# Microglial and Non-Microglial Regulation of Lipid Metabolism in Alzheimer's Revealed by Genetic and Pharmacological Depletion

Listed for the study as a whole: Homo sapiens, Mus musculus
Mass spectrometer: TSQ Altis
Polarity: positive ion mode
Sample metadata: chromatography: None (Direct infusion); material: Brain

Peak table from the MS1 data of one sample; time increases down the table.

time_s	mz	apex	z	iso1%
346	622.0	3.2e5	-	-
346	937.3	3.1e5	-	-
346	626.5	2.5e5	-	-
347	645.4	3.3e5	-	-
347	640.7	3.2e5	-	-
347	959.3	3.1e5	-	-
347	907.1	3.0e5	-	-
347	867.8	2.5e5	-	-
347	611.6	2.0e5	-	-
347	877.6	3.5e5	-	-
347	870.0	3.4e5	-	-
347	642.3	3.2e5	-	-
347	646.2	2.9e5	-	-
347	943.0	2.5e5	-	-
347	952.0	2.5e5	-	-
347	897.7	2.5e5	-	-
348	632.9	3.9e5	-	-
348	698.4	3.7e5	-	-
348	717.6	3.7e5	-	-
348	626.9	3.5e5	-	-
348	920.1	3.4e5	-	-
348	883.4	3.4e5	-	-
348	718.3	3.1e5	-	-
348	648.0	3.0e5	-	-
348	967.2	3.0e5	-	-
348	923.4	3.0e5	-	-
348	602.5	2.7e5	-	-
348	980.0	2.4e5	1	91
349	939.9	3.9e5	-	-
349	940.5	3.7e5	1	60
349	869.0	3.5e5	-	-
349	879.6	3.1e5	-	-
349	614.6	2.8e5	-	-
349	667.5	2.5e5	-	-
350	854.9	3.8e5	-	-
350	616.9	3.4e5	-	-
350	962.4	3.3e5	-	-
350	628.8	3.3e5	-	-
350	706.3	3.0e5	-	-
350	911.9	2.9e5	-	-
350	720.1	2.8e5	-	-
350	864.9	2.3e5	-	-
351	990.1	3.1e5	1	91
351	976.2	3.1e5	-	-
351	685.9	3.0e5	-	-
351	972.8	2.5e5	-	-
352	829.8	3.8e5	-	-
352	702.0	3.7e5	-	-
352	707.5	3.5e5	-	-
352	650.0	3.1e5	-	-
352	904.6	3.1e5	-	-
352	977.8	3.0e5	-	-
352	886.3	2.4e5	-	-
352	979.2	2.4e5	-	-
352	611.2	3.4e5	-	-
352	825.2	3.3e5	-	-
352	622.4	2.8e5	-	-
352	654.1	2.5e5	-	-
352	938.9	2.5e5	-	-
352	985.2	2.3e5	-	-
353	610.5	3.6e5	-	-
353	921.8	3.4e5	-	-
353	961.4	3.4e5	-	-
353	983.0	3.2e5	-	-
353	858.9	2.9e5	-	-
353	664.7	2.8e5	-	-
354	951.5	4.0e5	-	-
354	615.0	3.7e5	-	-
354	978.4	3.4e5	1	91
354	924.6	2.6e5	-	-
355	876.5	3.8e5	-	-
355	957.6	3.6e5	1	77
355	641.9	3.6e5	-	-
355	900.5	3.5e5	-	-
355	829.0	3.4e5	-	-
355	659.9	3.2e5	-	-
355	673.5	2.9e5	-	-
356	951.2	3.4e5	-	-
356	604.4	3.1e5	-	-
356	917.0	2.9e5	-	-
356	699.6	2.8e5	-	-
356	933.0	3.8e5	-	-
356	603.3	3.8e5	-	-
356	874.8	3.7e5	-	-
356	704.1	3.7e5	-	-
356	910.8	3.5e5	-	-
356	969.1	3.0e5	-	-
356	890.8	2.4e5	-	-
356	992.1	2.1e5	-	-
357	630.4	4.0e5	-	-
357	824.7	3.8e5	-	-
357	671.3	3.5e5	-	-
357	716.9	3.5e5	-	-
357	954.3	2.9e5	-	-
357	958.3	2.9e5	-	-
358	638.3	3.6e5	-	-
358	821.3	3.6e5	-	-
358	886.9	3.5e5	-	-
358	936.1	3.2e5	-	-
358	644.3	2.4e5	-	-
